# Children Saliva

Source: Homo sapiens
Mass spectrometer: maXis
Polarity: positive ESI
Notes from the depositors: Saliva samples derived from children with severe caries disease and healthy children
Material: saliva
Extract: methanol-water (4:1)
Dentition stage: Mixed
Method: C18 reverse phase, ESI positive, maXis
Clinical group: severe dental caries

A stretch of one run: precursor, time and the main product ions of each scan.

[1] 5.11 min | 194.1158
[
1. 121.0256[13]
2. 125.9866[16]
3. 135.0533[20]
4. 139.0434[18]
5. 152.9352[36]
6. 167.0695[35]
7. 169.9518[21]
8. 176.9780[16]
9. 177.1282[18]
10. 194.1191[100]
]

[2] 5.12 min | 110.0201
[
1. 77.9958[32]
2. 83.1140[22]
3. 87.0037[89]
4. 96.0110[59]
5. 98.0190[45]
6. 110.0177[100]
]

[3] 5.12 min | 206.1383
[
1. 80.9455[100]
2. 102.0564[69]
3. 158.9986[90]
4. 170.1177[88]
]

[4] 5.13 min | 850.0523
[
1. 272.8260[16]
2. 281.2170[10]
3. 359.9584[10]
4. 421.9785[10]
5. 583.9858[11]
6. 655.9940[18]
7. 744.9150[10]
8. 807.9942[100]
9. 809.0074[13]
10. 850.0495[32]
]

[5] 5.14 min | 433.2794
[
1. 177.0867[100]
2. 178.0898[14]
3. 207.1016[20]
4. 253.1419[12]
5. 283.1483[40]
6. 295.1872[12]
7. 325.1991[17]
8. 401.2498[18]
9. 402.2812[14]
10. 416.2132[13]
]

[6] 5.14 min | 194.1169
[
1. 92.9649[17]
2. 194.1171[100]
]

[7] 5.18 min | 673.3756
[
1. 177.0887[64]
2. 207.0997[100]
3. 208.0969[12]
4. 283.1488[95]
5. 284.1492[18]
6. 359.2008[68]
7. 360.2038[9]
8. 377.2169[18]
9. 438.1942[6]
10. 673.3745[37]
]

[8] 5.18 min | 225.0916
[
1. 105.0332[14]
2. 141.9574[9]
3. 158.0660[7]
4. 165.0689[27]
5. 181.0604[7]
6. 182.9818[8]
7. 184.9743[10]
8. 197.0976[37]
9. 200.9699[7]
10. 225.0883[100]
]

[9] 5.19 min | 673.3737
[
1. 177.0896[54]
2. 207.0976[100]
3. 208.0934[4]
4. 283.1512[61]
5. 284.1482[6]
6. 359.2028[75]
7. 360.2048[14]
8. 377.2193[11]
9. 437.1854[5]
10. 673.3751[26]
]

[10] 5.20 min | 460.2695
[
1. 119.0874[100]
2. 177.0861[37]
3. 193.0858[33]
4. 322.0007[26]
5. 330.9361[23]
6. 332.7542[29]
7. 342.1678[46]
8. 346.0640[33]
9. 379.1629[26]
10. 415.2108[87]
]

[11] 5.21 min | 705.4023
[
1. 177.0877[46]
2. 207.0976[78]
3. 283.1511[58]
4. 329.1920[8]
5. 359.2021[100]
6. 360.2056[19]
7. 377.2151[15]
8. 673.3746[93]
9. 674.3745[35]
10. 675.3766[8]
]

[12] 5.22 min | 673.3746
[
1. 177.0872[36]
2. 207.0986[100]
3. 283.1522[63]
4. 284.1522[18]
5. 312.7617[16]
6. 359.2018[24]
7. 389.1461[27]
8. 483.7266[15]
9. 598.8652[17]
10. 670.4431[15]
]

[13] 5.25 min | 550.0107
[
1. 116.9605[35]
2. 250.1095[22]
3. 327.1962[25]
4. 357.8744[40]
5. 376.9469[37]
6. 437.1778[29]
7. 468.3521[28]
8. 526.9910[100]
9. 527.4882[46]
10. 538.5037[27]
]

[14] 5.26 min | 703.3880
[
1. 177.0855[22]
2. 178.1087[12]
3. 207.0985[96]
4. 283.1521[100]
5. 284.1609[16]
6. 359.2061[50]
7. 360.2069[11]
8. 456.9336[17]
9. 577.3472[14]
10. 644.0024[13]
]

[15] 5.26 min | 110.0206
[
1. 82.9369[80]
2. 90.0089[94]
3. 97.9519[70]
4. 98.9638[65]
5. 110.0215[100]
]

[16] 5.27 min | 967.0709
[
1. 311.7523[6]
2. 339.9442[7]
3. 358.8945[7]
4. 433.9438[7]
5. 456.7642[6]
6. 677.9716[8]
7. 789.9961[24]
8. 870.9572[7]
9. 922.0052[100]
10. 923.0081[25]
]

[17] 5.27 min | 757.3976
[
1. 294.1472[11]
2. 355.1584[9]
3. 427.0513[9]
4. 599.2744[9]
5. 628.0214[9]
6. 663.3049[9]
7. 697.3608[8]
8. 717.5336[10]
9. 718.7791[12]
10. 757.3958[100]
]

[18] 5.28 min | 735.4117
[
1. 177.0897[61]
2. 207.0970[71]
3. 253.1427[13]
4. 283.1513[89]
5. 284.1561[16]
6. 359.2024[100]
7. 360.2046[22]
8. 673.3771[14]
9. 703.3836[96]
10. 704.3854[25]
]

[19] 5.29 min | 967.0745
[
1. 154.9958[6]
2. 281.1349[5]
3. 435.7062[5]
4. 474.9586[5]
5. 489.0812[6]
6. 624.7142[5]
7. 677.9771[12]
8. 921.2419[6]
9. 922.0124[100]
10. 922.9930[11]
]

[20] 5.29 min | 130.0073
[
1. 120.0187[5]
2. 130.0077[100]
]

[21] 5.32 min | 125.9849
[
1. 109.0256[100]
]

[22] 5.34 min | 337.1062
[
1. 177.0895[18]
2. 180.1119[18]
3. 221.1200[16]
4. 277.9036[15]
5. 277.9790[20]
6. 294.0094[15]
7. 305.1288[17]
8. 309.1111[23]
9. 331.2237[15]
10. 337.1057[100]
]

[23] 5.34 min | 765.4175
[
1. 177.0859[56]
2. 207.1020[55]
3. 208.1034[19]
4. 283.1519[100]
5. 359.2070[52]
6. 377.2158[28]
7. 590.4404[22]
8. 703.3733[32]
9. 733.3796[42]
10. 734.4054[26]
]

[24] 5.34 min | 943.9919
[
1. 176.8750[18]
2. 228.1164[17]
3. 353.8592[23]
4. 365.0675[19]
5. 491.1011[15]
6. 529.3636[20]
7. 586.2136[14]
8. 858.9645[13]
9. 940.6267[13]
10. 943.9999[100]
]

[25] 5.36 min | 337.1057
[
1. 241.0541[20]
2. 242.0418[15]
3. 249.1855[17]
4. 261.1885[24]
5. 272.0950[21]
6. 320.2858[20]
7. 327.1200[17]
8. 335.1816[18]
9. 335.2191[22]
10. 337.1026[100]
]

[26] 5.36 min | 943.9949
[
1. 252.8623[23]
2. 285.9337[21]
3. 395.2107[24]
4. 414.7221[22]
5. 509.7734[22]
6. 513.8226[27]
7. 599.1398[28]
8. 928.3598[19]
9. 931.5630[20]
10. 943.9982[100]
]

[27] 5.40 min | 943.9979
[
1. 307.9298[13]
2. 443.0519[17]
3. 724.8361[16]
4. 751.2292[12]
5. 754.0262[13]
6. 810.8172[13]
7. 816.4587[16]
8. 918.0918[13]
9. 942.1052[17]
10. 943.9921[100]
]

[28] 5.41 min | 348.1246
[
1. 85.0375[16]
2. 95.0863[11]
3. 141.9632[17]
4. 182.9573[10]
5. 204.1086[12]
6. 233.1171[12]
7. 288.0711[12]
8. 289.2116[12]
9. 304.9699[14]
10. 348.1255[100]
]

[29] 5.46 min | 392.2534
[
1. 177.0894[100]
2. 207.1152[73]
3. 224.1324[30]
4. 232.9771[39]
5. 283.1515[98]
6. 308.2047[75]
7. 350.4255[32]
8. 359.2001[41]
9. 374.2480[44]
10. 392.2549[69]
]

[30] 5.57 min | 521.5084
[
1. 283.1502[10]
2. 393.2017[11]
3. 397.1068[7]
4. 470.0016[7]
5. 480.4763[8]
6. 489.4990[7]
7. 498.4936[100]
8. 498.9900[18]
9. 507.4989[18]
10. 510.0080[18]
]
